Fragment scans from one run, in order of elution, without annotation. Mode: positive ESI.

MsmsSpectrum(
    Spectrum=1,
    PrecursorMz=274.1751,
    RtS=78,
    mz_values=np.array([84.9605, 86.0966, 156.9788, 157.1344, 159.0302, 198.9320, 216.9442, 231.0714, 234.9522, 252.9619]),
    intensity_values=np.array([5.35, 30.27, 4.50, 16.99, 7.43, 13.00, 22.57, 4.39, 100.00, 32.81])
)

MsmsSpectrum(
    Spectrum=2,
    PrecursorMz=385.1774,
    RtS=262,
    mz_values=np.array([86.0958, 107.0536, 166.0897, 255.1178, 367.1631, 383.2857, 385.1792]),
    intensity_values=np.array([6.33, 5.24, 5.31, 13.55, 8.63, 9.14, 100.00])
)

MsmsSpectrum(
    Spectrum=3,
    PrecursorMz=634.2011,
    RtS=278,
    mz_values=np.array([136.0769, 148.0024, 395.2529, 484.2505, 485.2490, 500.2154, 502.2540, 518.2330, 520.2728, 521.2745, 522.2476, 534.2195, 536.2346, 537.2407, 538.2348, 539.2377, 540.2432, 554.2457, 555.2474]),
    intensity_values=np.array([2.01, 2.05, 2.65, 4.87, 2.38, 2.51, 3.56, 2.28, 8.81, 2.21, 3.29, 5.05, 100.00, 36.28, 11.00, 2.13, 2.55, 10.94, 3.38])
)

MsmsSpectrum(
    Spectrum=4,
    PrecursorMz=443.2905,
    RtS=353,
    mz_values=np.array([95.0865, 107.0857, 133.1021, 135.1172, 147.1182, 149.1349, 153.0997, 159.1176, 161.1357, 175.1494, 179.1445, 189.1667, 191.1774, 203.1812, 235.1065, 353.2027, 371.1427, 371.2103, 372.1471, 399.2335, 425.2859, 443.2907]),
    intensity_values=np.array([2.28, 2.20, 4.80, 5.10, 3.58, 2.38, 4.20, 2.53, 3.23, 3.90, 2.33, 2.65, 2.35, 3.50, 6.68, 4.13, 3.03, 5.05, 2.18, 2.50, 3.65, 100.00])
)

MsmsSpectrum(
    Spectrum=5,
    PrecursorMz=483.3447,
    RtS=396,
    mz_values=np.array([243.2098, 428.8448, 480.3228, 481.3302, 483.3471]),
    intensity_values=np.array([3.82, 4.07, 6.76, 37.26, 100.00])
)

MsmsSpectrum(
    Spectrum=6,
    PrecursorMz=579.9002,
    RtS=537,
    mz_values=np.array([87.0463, 308.9123, 417.2479, 559.3671, 559.8929]),
    intensity_values=np.array([100.00, 12.98, 27.98, 13.27, 14.28])
)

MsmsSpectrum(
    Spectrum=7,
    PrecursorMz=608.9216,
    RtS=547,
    mz_values=np.array([87.0459]),
    intensity_values=np.array([100.00])
)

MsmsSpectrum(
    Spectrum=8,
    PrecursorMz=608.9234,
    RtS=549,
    mz_values=np.array([87.0454, 117.0955, 175.1377, 203.1304, 417.2604, 588.3981, 607.3030]),
    intensity_values=np.array([100.00, 13.77, 8.75, 22.91, 7.47, 24.88, 8.06])
)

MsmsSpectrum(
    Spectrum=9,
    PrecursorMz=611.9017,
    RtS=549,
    mz_values=np.array([87.0452, 200.1279, 200.9565, 203.1334, 341.2038, 588.3984, 588.8982, 611.9027]),
    intensity_values=np.array([34.66, 3.24, 3.48, 5.32, 4.64, 8.68, 5.60, 100.00])
)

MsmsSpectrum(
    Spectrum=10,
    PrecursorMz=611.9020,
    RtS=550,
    mz_values=np.array([87.0456, 311.2995, 341.1948, 362.8274, 588.3912, 588.9007, 589.4006, 611.9050]),
    intensity_values=np.array([30.06, 3.70, 4.34, 4.19, 12.72, 8.28, 4.00, 100.00])
)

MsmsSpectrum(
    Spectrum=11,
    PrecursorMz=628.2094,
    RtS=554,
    mz_values=np.array([73.0474, 149.0475, 167.0592, 223.0693, 224.0699, 225.0499, 226.0500, 285.0149, 286.0150, 297.0866, 299.0673, 300.0671, 301.0644, 355.0768, 356.0771, 357.0757, 359.0346, 360.0349, 371.1086, 373.1032, 429.0960, 430.0954]),
    intensity_values=np.array([8.20, 8.33, 8.45, 55.47, 14.44, 23.47, 7.60, 41.77, 7.95, 11.55, 57.42, 11.42, 10.27, 100.00, 42.43, 21.72, 26.07, 7.32, 27.22, 6.87, 7.17, 6.79])
)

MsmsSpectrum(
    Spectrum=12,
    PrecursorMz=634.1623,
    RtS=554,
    mz_values=np.array([158.9658, 223.0681, 224.0680, 226.9531, 285.0154, 286.0145, 287.0142, 299.0698, 301.0647, 355.0782, 356.0772, 357.0743, 358.0810, 359.0805, 374.1084, 631.4156, 634.1645]),
    intensity_values=np.array([7.56, 14.65, 19.08, 13.00, 13.09, 8.76, 13.09, 10.14, 14.65, 15.03, 11.71, 29.13, 18.44, 11.34, 9.22, 14.74, 100.00])
)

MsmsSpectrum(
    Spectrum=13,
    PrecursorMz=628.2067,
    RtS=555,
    mz_values=np.array([73.0480, 167.0590, 223.0683, 224.0699, 225.0482, 226.0480, 281.0572, 285.0158, 286.0160, 297.0929, 299.0699, 300.0684, 301.0664, 355.0780, 356.0788, 357.0730, 359.0360, 360.0335, 371.1096, 372.1138, 373.1021, 429.0995]),
    intensity_values=np.array([7.20, 7.12, 47.34, 15.04, 18.53, 9.31, 10.18, 39.14, 13.27, 6.15, 50.63, 13.20, 7.16, 100.00, 34.20, 20.14, 34.59, 13.60, 22.66, 7.81, 7.81, 11.15])
)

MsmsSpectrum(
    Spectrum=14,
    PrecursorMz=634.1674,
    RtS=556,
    mz_values=np.array([87.0456, 223.0689, 225.0648, 226.0472, 226.9570, 283.0558, 285.0156, 286.0139, 287.0197, 300.0684, 301.0673, 355.0778, 356.0764, 357.0726, 358.0705, 380.2181, 631.4218, 634.1625]),
    intensity_values=np.array([47.45, 13.59, 13.35, 9.18, 26.34, 9.65, 9.06, 19.78, 13.59, 11.20, 13.23, 9.77, 14.31, 28.14, 34.32, 10.97, 12.75, 100.00])
)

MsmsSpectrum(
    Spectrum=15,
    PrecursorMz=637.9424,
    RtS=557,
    mz_values=np.array([87.0460, 117.0940, 175.1369, 203.1340, 226.9596, 341.2052, 371.2477, 617.4133, 617.4539, 617.9246, 635.1607, 636.1627]),
    intensity_values=np.array([100.00, 16.83, 15.52, 23.93, 30.13, 13.44, 11.37, 15.52, 12.56, 26.29, 43.43, 13.29])
)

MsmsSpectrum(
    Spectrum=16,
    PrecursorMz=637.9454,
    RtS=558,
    mz_values=np.array([87.0459, 117.0945, 145.0878, 158.9687, 203.1330, 226.9548, 261.1752, 399.2440, 417.2508, 457.2879, 617.4181, 617.9180, 635.1530, 636.1650]),
    intensity_values=np.array([100.00, 10.57, 5.14, 5.80, 15.95, 14.10, 6.99, 4.66, 5.68, 5.44, 9.97, 9.56, 9.50, 7.59])
)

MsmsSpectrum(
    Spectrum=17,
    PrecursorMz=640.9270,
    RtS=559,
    mz_values=np.array([87.0456, 88.0489, 261.1763, 323.8761, 417.2514, 533.3493, 591.3826, 617.4175, 617.9238, 618.4241, 640.9236]),
    intensity_values=np.array([31.92, 2.73, 2.43, 3.16, 2.95, 2.70, 2.49, 7.37, 4.24, 2.36, 100.00])
)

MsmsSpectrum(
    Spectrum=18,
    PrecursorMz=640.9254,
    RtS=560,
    mz_values=np.array([87.0460, 139.0758, 145.0892, 203.1313, 261.1750, 341.2001, 417.2632, 475.3001, 533.3447, 591.3790, 617.4244, 617.9197, 618.4232, 640.9266]),
    intensity_values=np.array([27.62, 2.07, 3.73, 3.76, 2.23, 4.25, 3.98, 4.03, 3.11, 2.21, 9.83, 5.91, 2.56, 100.00])
)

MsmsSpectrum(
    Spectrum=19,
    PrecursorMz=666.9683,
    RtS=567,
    mz_values=np.array([87.0464, 88.0495, 99.0839, 117.0953, 145.0914, 200.1249, 203.1320, 226.9575, 233.1790, 417.2718, 533.3440, 646.4432, 646.9433]),
    intensity_values=np.array([100.00, 8.55, 7.61, 18.24, 7.24, 8.74, 17.76, 8.08, 7.89, 7.52, 9.59, 11.09, 16.36])
)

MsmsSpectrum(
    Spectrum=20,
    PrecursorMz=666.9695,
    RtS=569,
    mz_values=np.array([87.0460, 117.0953, 158.9696, 203.1347, 233.1820, 261.1772, 341.2063, 399.2404, 457.2810, 475.3019, 533.3338, 617.4200, 646.4306, 646.9490]),
    intensity_values=np.array([100.00, 8.06, 7.04, 20.78, 6.13, 11.51, 5.47, 4.26, 4.21, 5.93, 4.56, 4.97, 7.50, 10.09])
)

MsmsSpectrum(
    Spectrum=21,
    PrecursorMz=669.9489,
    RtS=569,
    mz_values=np.array([87.0463, 88.0513, 145.0902, 203.1326, 226.9545, 261.1795, 319.2173, 341.1999, 399.2419, 417.2567, 457.2850, 475.2993, 516.3336, 533.3414, 591.3782, 646.4429, 646.9366, 647.4364, 669.9463]),
    intensity_values=np.array([23.13, 3.53, 1.91, 8.83, 2.17, 2.93, 2.02, 4.47, 2.02, 3.29, 1.66, 1.88, 1.73, 3.09, 2.93, 6.59, 3.88, 2.52, 100.00])
)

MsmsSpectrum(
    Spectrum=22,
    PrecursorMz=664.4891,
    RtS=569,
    mz_values=np.array([81.0329, 87.0465, 88.0484, 115.0787, 117.0954, 145.0902, 203.1323, 233.1768, 261.1770, 359.2182, 457.2899, 531.3173, 533.3337, 646.4473, 649.4331, 662.4372]),
    intensity_values=np.array([4.70, 100.00, 4.64, 4.64, 9.47, 8.49, 15.15, 4.64, 11.43, 5.62, 7.76, 4.64, 4.64, 9.22, 5.87, 5.93])
)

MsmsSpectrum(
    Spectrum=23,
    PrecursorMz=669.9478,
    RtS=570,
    mz_values=np.array([87.0463, 88.0486, 145.0883, 158.9725, 203.1322, 341.1981, 342.2094, 399.2447, 417.2578, 475.2941, 533.3473, 591.3861, 646.4445, 646.9449, 647.4390, 669.9495]),
    intensity_values=np.array([33.17, 1.68, 3.63, 1.85, 6.08, 2.34, 2.11, 3.59, 3.16, 1.93, 1.93, 2.43, 9.36, 7.22, 3.97, 100.00])
)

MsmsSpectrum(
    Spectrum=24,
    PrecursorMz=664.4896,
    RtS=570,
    mz_values=np.array([87.0460, 117.0928, 203.1331, 204.1397, 261.1761, 341.2052, 417.2522, 475.2911, 533.3420, 592.3890, 631.4196, 646.4403]),
    intensity_values=np.array([100.00, 15.47, 36.82, 7.42, 12.24, 10.82, 10.10, 7.33, 6.97, 7.68, 8.13, 8.76])
)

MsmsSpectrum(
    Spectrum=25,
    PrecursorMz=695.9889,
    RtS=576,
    mz_values=np.array([87.0468, 88.0497, 117.0921, 145.0913, 157.1292, 175.1366, 203.1334, 226.9602, 233.1803, 261.1765, 319.2170, 341.1977, 359.2114, 399.2459, 417.2501, 475.3011, 675.4612, 675.9639, 676.4663]),
    intensity_values=np.array([100.00, 6.69, 11.00, 17.25, 7.39, 15.14, 27.20, 19.36, 10.65, 15.93, 7.92, 7.84, 6.95, 6.78, 12.94, 8.18, 13.11, 21.83, 7.92])
)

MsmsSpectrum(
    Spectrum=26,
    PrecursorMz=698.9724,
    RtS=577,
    mz_values=np.array([81.0330, 87.0465, 88.0493, 200.1310, 203.1348, 226.9612, 258.1637, 261.1750, 319.2191, 341.2056, 399.2495, 417.2592, 475.2935, 487.3268, 675.4656, 675.9644, 698.9689]),
    intensity_values=np.array([7.35, 28.88, 2.56, 2.50, 9.56, 7.00, 2.68, 3.01, 2.86, 2.86, 3.39, 3.13, 2.80, 2.53, 6.79, 3.69, 100.00])
)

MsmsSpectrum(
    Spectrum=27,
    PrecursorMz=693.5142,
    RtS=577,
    mz_values=np.array([87.0464, 115.0790, 117.0940, 145.0906, 175.1366, 203.1317, 226.9590, 261.1781, 444.7913, 475.2963, 690.4691, 691.4718]),
    intensity_values=np.array([100.00, 5.68, 11.63, 6.27, 5.88, 11.89, 5.09, 5.22, 6.60, 8.12, 8.06, 18.30])
)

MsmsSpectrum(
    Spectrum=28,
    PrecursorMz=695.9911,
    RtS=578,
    mz_values=np.array([81.0337, 87.0459, 88.0502, 117.0950, 175.1364, 200.1292, 203.1327, 204.1403, 216.9304, 226.9571, 229.1462, 233.1805, 261.1769, 319.2185, 341.2058, 399.2443, 417.2561, 429.2928, 533.3417, 675.4701, 675.9651, 693.4714]),
    intensity_values=np.array([4.42, 100.00, 5.15, 10.90, 12.74, 14.33, 22.53, 3.65, 5.54, 5.84, 5.49, 5.92, 6.82, 4.76, 12.27, 5.71, 14.04, 5.80, 7.29, 11.63, 7.21, 4.33])
)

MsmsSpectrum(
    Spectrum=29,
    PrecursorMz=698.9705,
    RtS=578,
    mz_values=np.array([87.0467, 117.0946, 145.0927, 200.1265, 203.1322, 204.1371, 226.9563, 229.1478, 261.1823, 341.2067, 417.2544, 447.3051, 457.2867, 475.3044, 515.3210, 591.3859, 646.4465, 649.4282, 675.4625, 675.9709, 676.4648, 698.9710]),
    intensity_values=np.array([23.74, 3.65, 2.39, 2.03, 5.58, 2.07, 2.70, 2.32, 1.77, 1.88, 3.67, 1.52, 1.54, 2.37, 1.67, 1.76, 1.69, 3.36, 7.75, 3.70, 3.84, 100.00])
)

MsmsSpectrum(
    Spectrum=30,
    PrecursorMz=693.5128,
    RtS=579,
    mz_values=np.array([81.0339, 87.0463, 88.0510, 99.0825, 117.0915, 145.0899, 175.1379, 200.1272, 203.1323, 233.1802, 261.1755, 417.2481, 457.2886, 475.3047, 591.3998, 649.4242, 675.4659, 675.9592, 691.4755]),
    intensity_values=np.array([5.73, 100.00, 6.82, 5.79, 7.68, 9.20, 12.25, 12.85, 22.06, 10.17, 11.76, 5.91, 5.67, 6.22, 5.55, 7.50, 9.20, 5.30, 13.83])
)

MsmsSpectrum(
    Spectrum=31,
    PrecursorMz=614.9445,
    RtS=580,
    mz_values=np.array([87.0473, 99.0812, 157.1284, 226.9580, 402.8235, 594.9212, 611.4065, 611.8997, 612.4111]),
    intensity_values=np.array([18.23, 23.01, 71.78, 17.99, 19.36, 25.51, 44.41, 100.00, 41.92])
)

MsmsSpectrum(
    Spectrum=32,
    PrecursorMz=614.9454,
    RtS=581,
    mz_values=np.array([87.0460, 99.0826, 157.1250, 175.1390, 215.1677, 362.8348, 594.4216, 594.9241, 611.4059, 611.9036, 612.4060, 613.4414]),
    intensity_values=np.array([26.44, 29.71, 100.00, 37.33, 28.08, 43.04, 64.01, 33.25, 65.67, 93.46, 57.47, 32.96])
)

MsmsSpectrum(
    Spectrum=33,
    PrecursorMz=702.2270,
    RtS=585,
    mz_values=np.array([167.0617, 223.0689, 225.0566, 226.9582, 281.0550, 285.0169, 297.0935, 299.0688, 341.0313, 355.0790, 356.0795, 357.0733, 359.0382, 360.0400, 371.1121, 429.0996, 431.0892, 675.9645, 698.4758, 698.9696, 699.4725, 699.9760]),
    intensity_values=np.array([15.76, 38.45, 12.36, 32.30, 8.65, 18.75, 10.93, 45.73, 11.64, 70.85, 28.78, 14.27, 37.50, 14.87, 14.87, 15.70, 12.12, 8.30, 19.58, 100.00, 74.56, 18.57])
)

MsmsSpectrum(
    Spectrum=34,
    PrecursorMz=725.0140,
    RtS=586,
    mz_values=np.array([87.0467, 88.0493, 117.0940, 145.0900, 175.1382, 200.1254, 203.1323, 204.1386, 216.9290, 229.1497, 233.1827, 261.1767, 417.2562, 475.2965, 533.3441, 591.3901, 649.4315, 704.4880, 704.9926, 705.4863, 707.4775]),
    intensity_values=np.array([100.00, 6.10, 11.07, 8.99, 9.24, 14.00, 20.13, 4.09, 2.75, 5.01, 3.67, 8.50, 5.57, 2.82, 3.63, 3.24, 2.93, 4.69, 9.03, 3.56, 2.96])
)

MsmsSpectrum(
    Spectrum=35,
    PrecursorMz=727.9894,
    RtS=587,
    mz_values=np.array([87.0471, 88.0499, 145.0886, 200.1265, 203.1347, 226.9546, 229.1493, 261.1795, 341.2059, 359.2174, 417.2535, 591.3743, 704.4917, 704.9852, 707.4859, 724.8321, 725.0284, 725.1674, 725.5051, 725.8382, 726.1847, 727.9930]),
    intensity_values=np.array([24.82, 1.89, 3.17, 4.81, 9.77, 2.70, 2.11, 2.85, 2.62, 2.13, 2.77, 2.32, 2.92, 2.96, 1.92, 10.33, 2.04, 11.60, 11.54, 5.72, 3.98, 100.00])
)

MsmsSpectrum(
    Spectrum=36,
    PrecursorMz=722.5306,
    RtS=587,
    mz_values=np.array([87.0462, 88.0502, 99.0825, 117.0961, 145.0913, 175.1384, 200.1260, 203.1340, 226.9628, 233.1793, 261.1768, 319.2213, 341.2027, 359.2171, 417.2632, 475.3063, 515.3308, 533.3401, 707.4677, 720.4837]),
    intensity_values=np.array([100.00, 6.96, 5.08, 8.36, 10.75, 6.72, 6.67, 28.10, 4.91, 4.97, 12.56, 5.55, 5.96, 4.73, 9.76, 7.89, 4.56, 8.36, 6.72, 5.38])
)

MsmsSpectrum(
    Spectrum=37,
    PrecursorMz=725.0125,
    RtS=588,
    mz_values=np.array([81.0329, 87.0468, 88.0506, 117.0947, 145.0919, 175.1376, 200.1276, 203.1339, 229.1502, 233.1805, 261.1743, 319.2174, 320.2265, 341.2046, 359.2185, 417.2584, 475.2963, 533.3424, 704.4866, 704.9943, 705.4916, 707.4724]),
    intensity_values=np.array([6.99, 100.00, 5.41, 21.12, 8.89, 7.68, 5.20, 26.56, 7.03, 3.13, 11.44, 4.58, 3.51, 8.34, 3.89, 5.68, 4.44, 6.99, 8.95, 6.72, 4.82, 3.34])
)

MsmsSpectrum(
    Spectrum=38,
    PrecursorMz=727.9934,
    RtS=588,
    mz_values=np.array([87.0465, 145.0895, 200.1271, 203.1334, 261.1758, 341.2073, 371.2508, 399.2449, 417.2539, 475.3056, 533.3476, 591.3800, 704.4908, 704.9865, 705.4876, 707.4751, 724.8234, 725.1604, 725.5020, 725.8470, 726.1771, 727.9931]),
    intensity_values=np.array([31.19, 2.82, 3.66, 8.11, 1.70, 2.34, 1.27, 1.91, 4.45, 1.59, 1.80, 1.73, 5.15, 4.83, 1.42, 1.54, 6.43, 8.05, 5.26, 5.85, 3.13, 100.00])
)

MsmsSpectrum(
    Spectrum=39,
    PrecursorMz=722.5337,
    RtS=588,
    mz_values=np.array([81.0302, 87.0467, 99.0842, 117.0947, 145.0900, 175.1369, 186.1327, 197.1206, 200.1286, 203.1334, 229.1517, 233.1819, 261.1800, 341.2005, 399.2404, 417.2575, 457.2822, 475.3107, 533.3327, 591.3820, 704.4971, 704.9815]),
    intensity_values=np.array([4.26, 100.00, 4.53, 17.49, 10.89, 15.03, 4.13, 4.75, 9.64, 19.37, 6.32, 5.20, 8.48, 8.52, 4.62, 7.89, 4.75, 4.26, 6.68, 5.51, 5.83, 4.84])
)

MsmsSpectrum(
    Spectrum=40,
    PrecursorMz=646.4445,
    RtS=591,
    mz_values=np.array([157.1272, 158.1297, 158.9704, 177.1220, 226.9563, 295.1971, 623.4490, 623.9421, 624.4479, 646.4462]),
    intensity_values=np.array([11.21, 3.94, 3.18, 4.22, 3.15, 3.22, 5.85, 5.33, 3.60, 100.00])
)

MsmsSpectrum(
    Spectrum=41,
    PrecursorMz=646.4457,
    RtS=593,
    mz_values=np.array([115.0784, 157.1281, 215.1678, 226.9626, 429.2965, 623.4384, 623.9391, 646.4465]),
    intensity_values=np.array([3.01, 12.54, 2.88, 3.18, 2.81, 8.26, 2.98, 100.00])
)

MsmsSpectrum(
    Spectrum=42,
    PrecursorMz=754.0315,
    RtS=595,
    mz_values=np.array([81.0323, 87.0458, 117.0953, 145.0896, 203.1335, 216.9306, 226.9593, 233.1848, 262.1856, 359.2056, 733.5211]),
    intensity_values=np.array([14.47, 100.00, 32.18, 34.18, 46.83, 15.19, 30.03, 15.73, 15.55, 17.36, 18.81])
)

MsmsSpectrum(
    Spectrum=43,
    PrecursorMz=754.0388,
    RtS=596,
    mz_values=np.array([81.0312, 87.0469, 88.0506, 99.0835, 117.0954, 145.0907, 157.1264, 200.1282, 203.1339, 204.1395, 229.1528, 233.1812, 261.1808, 319.2230, 341.2006, 359.2179, 417.2675, 457.2805, 475.2967, 533.3483, 733.5333, 754.0359]),
    intensity_values=np.array([4.79, 100.00, 6.08, 6.08, 11.21, 15.72, 6.74, 8.97, 40.87, 7.53, 8.53, 6.08, 16.39, 7.30, 5.80, 9.53, 8.53, 4.68, 4.90, 8.31, 5.74, 10.03])
)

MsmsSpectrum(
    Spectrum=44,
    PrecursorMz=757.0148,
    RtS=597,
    mz_values=np.array([81.0338, 87.0472, 117.0943, 145.0914, 200.1277, 203.1349, 204.1382, 226.9605, 229.1506, 255.1653, 261.1790, 319.2206, 341.2048, 359.2108, 399.2534, 417.2595, 475.2958, 707.4795, 733.5247, 734.0091, 734.5157, 757.0148]),
    intensity_values=np.array([2.24, 26.03, 2.95, 4.22, 5.30, 9.75, 2.03, 2.82, 2.10, 1.94, 5.10, 2.33, 1.95, 2.15, 2.55, 3.02, 2.77, 2.03, 3.85, 2.08, 2.03, 100.00])
)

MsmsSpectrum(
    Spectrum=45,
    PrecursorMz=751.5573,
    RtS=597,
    mz_values=np.array([81.0329, 87.0463, 117.0954, 145.0923, 175.1370, 200.1258, 203.1342, 226.9618, 229.1453, 233.1849, 261.1786, 319.2227, 341.2032, 360.2222, 399.2451, 417.2584, 475.3058, 733.5101, 734.0052, 748.5107, 749.4949]),
    intensity_values=np.array([4.06, 100.00, 10.68, 11.98, 4.79, 7.50, 26.98, 4.17, 4.17, 7.97, 13.75, 8.28, 5.62, 4.32, 3.96, 8.07, 5.78, 7.97, 4.69, 4.58, 5.36])
)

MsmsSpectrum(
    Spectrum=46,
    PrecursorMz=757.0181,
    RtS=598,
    mz_values=np.array([81.0340, 87.0469, 88.0495, 145.0911, 200.1277, 203.1346, 216.9287, 229.1506, 261.1772, 319.2230, 341.2060, 359.2130, 399.2464, 417.2581, 475.3021, 649.4242, 707.4853, 733.5092, 734.0233, 754.0369, 754.5308, 757.0174]),
    intensity_values=np.array([1.80, 24.55, 3.03, 2.86, 3.84, 10.19, 1.57, 2.09, 3.52, 2.73, 2.42, 1.44, 1.46, 2.86, 2.38, 2.24, 1.49, 4.47, 2.97, 1.83, 1.89, 100.00])
)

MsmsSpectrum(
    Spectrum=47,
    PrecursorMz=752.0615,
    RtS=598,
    mz_values=np.array([87.0467, 88.0489, 99.0838, 117.0935, 145.0917, 158.9713, 175.1393, 200.1286, 203.1345, 233.1819, 261.1762, 319.2229, 341.2031, 399.2578, 417.2624, 475.3053, 573.3868, 591.3835, 650.4326, 707.4766, 733.5072, 734.0155]),
    intensity_values=np.array([100.00, 7.91, 6.65, 13.29, 14.26, 4.61, 9.39, 7.21, 26.64, 9.91, 11.21, 8.17, 4.17, 4.52, 9.74, 6.26, 5.35, 5.87, 5.04, 8.04, 6.95, 6.70])
)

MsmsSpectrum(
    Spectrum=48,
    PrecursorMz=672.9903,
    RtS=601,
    mz_values=np.array([87.0427, 99.0840, 115.0764, 157.1273, 175.1378, 215.1714, 352.8434, 353.2419, 652.4589, 652.9564, 669.4502, 669.9540, 670.4559]),
    intensity_values=np.array([18.21, 29.30, 16.78, 72.12, 30.71, 17.14, 14.82, 16.60, 37.33, 15.17, 95.17, 100.00, 44.46])
)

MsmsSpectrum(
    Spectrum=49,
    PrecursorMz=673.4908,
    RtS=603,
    mz_values=np.array([87.0459, 99.0839, 157.1278, 177.1225, 215.1703, 371.2578, 469.3227, 652.4658, 669.9537, 670.4656, 670.9528]),
    intensity_values=np.array([18.05, 44.65, 100.00, 16.89, 16.89, 17.48, 15.15, 43.87, 71.04, 34.77, 27.17])
)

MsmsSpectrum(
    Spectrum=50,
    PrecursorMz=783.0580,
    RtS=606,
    mz_values=np.array([81.0334, 87.0466, 99.0846, 115.0778, 117.0951, 145.0916, 157.1252, 175.1365, 200.1284, 203.1338, 229.1483, 233.1825, 261.1844, 319.2203, 399.2409, 475.2996, 515.3306, 533.3442, 763.0284, 765.5061, 779.5614, 783.0496]),
    intensity_values=np.array([5.39, 100.00, 4.03, 8.89, 14.67, 13.05, 4.51, 8.23, 17.40, 28.47, 5.96, 6.09, 11.52, 9.42, 4.86, 6.74, 3.99, 5.87, 9.81, 6.22, 4.03, 8.33])
)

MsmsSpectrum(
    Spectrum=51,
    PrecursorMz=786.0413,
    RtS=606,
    mz_values=np.array([81.0332, 87.0467, 88.0461, 117.0948, 145.0887, 200.1284, 203.1334, 226.9604, 229.1508, 233.1830, 261.1779, 341.2040, 417.2614, 475.2967, 591.4016, 649.4264, 756.5251, 783.0585, 783.5506, 783.8943, 784.0512, 786.0399]),
    intensity_values=np.array([2.66, 27.69, 1.66, 1.94, 2.59, 4.80, 7.86, 2.68, 2.65, 1.53, 3.47, 3.47, 2.43, 2.61, 2.27, 2.35, 1.96, 3.61, 4.49, 1.86, 1.90, 100.00])
)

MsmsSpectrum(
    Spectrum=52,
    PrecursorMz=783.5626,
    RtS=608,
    mz_values=np.array([59.0516, 81.0329, 87.0467, 88.0495, 115.0792, 117.0942, 145.0894, 157.1252, 175.1393, 200.1299, 203.1344, 226.9564, 229.1498, 233.1821, 261.1772, 341.2020, 417.2587, 591.3932, 762.5292, 763.0345, 763.5300, 765.5292]),
    intensity_values=np.array([4.51, 4.92, 100.00, 5.10, 4.11, 16.52, 10.43, 4.08, 10.75, 11.39, 32.13, 3.79, 5.01, 8.83, 13.17, 7.17, 6.70, 4.11, 6.06, 6.12, 5.80, 4.63])
)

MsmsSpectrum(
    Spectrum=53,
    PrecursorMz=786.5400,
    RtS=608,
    mz_values=np.array([81.0322, 87.0466, 145.0911, 200.1278, 203.1349, 229.1505, 233.1839, 255.1645, 261.1762, 341.1974, 417.2585, 475.3035, 592.3953, 707.4718, 762.5337, 763.0426, 783.2118, 783.5490, 783.8915, 784.2284, 784.8419, 786.5400]),
    intensity_values=np.array([2.97, 46.51, 4.74, 8.28, 10.93, 6.91, 2.69, 3.16, 6.30, 3.29, 5.67, 4.78, 3.03, 3.54, 3.75, 4.55, 2.55, 4.15, 3.56, 3.03, 2.49, 100.00])
)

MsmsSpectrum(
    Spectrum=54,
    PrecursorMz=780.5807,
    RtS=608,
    mz_values=np.array([81.0333, 87.0466, 88.0499, 99.0833, 117.0942, 145.0922, 175.1414, 200.1310, 203.1341, 226.9615, 229.1490, 233.1819, 261.1795, 319.2178, 341.2037, 399.2438, 417.2506, 475.3050, 573.3758, 591.3896, 707.4864, 762.5385]),
    intensity_values=np.array([5.99, 100.00, 8.48, 4.35, 13.92, 11.28, 8.97, 14.66, 35.28, 4.35, 10.38, 5.80, 12.57, 4.43, 7.37, 4.65, 7.89, 8.07, 4.21, 7.89, 5.25, 5.84])
)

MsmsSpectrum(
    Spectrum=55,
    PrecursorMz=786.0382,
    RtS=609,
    mz_values=np.array([81.0330, 87.0466, 88.0491, 145.0900, 200.1280, 203.1344, 226.9572, 261.1772, 319.2188, 341.2026, 417.2568, 475.2936, 533.3475, 649.4337, 707.4695, 762.5369, 763.0367, 765.5212, 783.0644, 783.5609, 784.2261, 786.0396]),
    intensity_values=np.array([1.77, 31.65, 2.90, 2.11, 4.85, 7.49, 2.06, 3.73, 2.22, 2.73, 1.93, 2.20, 2.45, 1.65, 2.37, 4.13, 1.94, 1.77, 2.53, 2.49, 3.02, 100.00])
)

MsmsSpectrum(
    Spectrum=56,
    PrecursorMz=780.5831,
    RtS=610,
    mz_values=np.array([81.0359, 87.0471, 99.0836, 117.0938, 145.0889, 175.1392, 200.1270, 203.1337, 216.9222, 229.1497, 233.1829, 255.1629, 261.1762, 319.2201, 341.2041, 355.0786, 359.2108, 417.2578, 475.3042, 533.3483, 762.5347, 763.0394]),
    intensity_values=np.array([5.58, 100.00, 4.37, 13.89, 17.88, 11.28, 13.98, 42.63, 4.89, 4.42, 7.12, 4.72, 17.54, 9.78, 6.22, 4.46, 6.35, 5.32, 6.26, 4.68, 12.87, 5.83])
)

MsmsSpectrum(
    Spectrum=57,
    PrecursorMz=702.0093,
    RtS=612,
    mz_values=np.array([81.0327, 87.0477, 115.0800, 117.0941, 157.1279, 158.9678, 175.1398, 215.1720, 226.9561, 295.1922, 355.0780, 429.2991, 681.4828, 698.4664, 698.9746, 699.4831, 699.9841, 700.4698]),
    intensity_values=np.array([13.61, 12.82, 12.24, 16.59, 100.00, 16.82, 16.25, 12.93, 54.79, 9.27, 9.16, 9.50, 27.22, 52.88, 71.63, 76.22, 16.02, 10.75])
)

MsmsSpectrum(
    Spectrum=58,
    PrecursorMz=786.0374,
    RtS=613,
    mz_values=np.array([87.0462, 88.0500, 117.0940, 124.0848, 145.0897, 200.1272, 203.1349, 226.9587, 229.1519, 261.1764, 457.2879, 475.2991, 591.3737, 705.4850, 756.5021, 763.0254, 782.2000, 783.2054, 783.5543, 783.8979, 784.2158, 786.0380]),
    intensity_values=np.array([31.00, 2.48, 2.39, 2.06, 3.55, 5.33, 9.69, 2.11, 2.69, 3.57, 2.34, 2.62, 2.23, 1.88, 2.13, 4.87, 3.06, 6.79, 5.38, 4.73, 3.71, 100.00])
)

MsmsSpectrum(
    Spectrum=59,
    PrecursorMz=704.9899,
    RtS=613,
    mz_values=np.array([87.0474, 99.0820, 115.0788, 157.1276, 158.9696, 177.1260, 206.1447, 223.0735, 226.9578, 299.0697, 371.2433, 681.4760, 682.0018, 682.9851, 704.9926]),
    intensity_values=np.array([4.12, 6.17, 3.62, 16.41, 6.41, 3.91, 4.71, 3.62, 25.58, 3.46, 3.46, 4.79, 4.41, 4.08, 100.00])
)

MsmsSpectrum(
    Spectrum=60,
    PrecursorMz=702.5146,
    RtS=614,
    mz_values=np.array([87.0479, 99.0836, 157.1266, 175.1382, 215.1709, 226.9581, 362.9309, 371.2528, 429.2922, 487.3360, 681.4935, 681.9933, 698.9741, 699.4723, 699.9705]),
    intensity_values=np.array([14.61, 22.97, 100.00, 12.22, 12.35, 85.79, 20.19, 14.75, 13.01, 13.28, 20.32, 13.28, 61.08, 45.29, 18.59])
)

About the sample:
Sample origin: Mus musculus
Mass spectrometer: maXis
Preparation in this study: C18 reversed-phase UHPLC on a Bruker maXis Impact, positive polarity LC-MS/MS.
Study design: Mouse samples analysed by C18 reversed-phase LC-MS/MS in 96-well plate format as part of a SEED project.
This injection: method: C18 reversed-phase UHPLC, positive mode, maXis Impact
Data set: SEED - select analysis files
Keywords: SEED
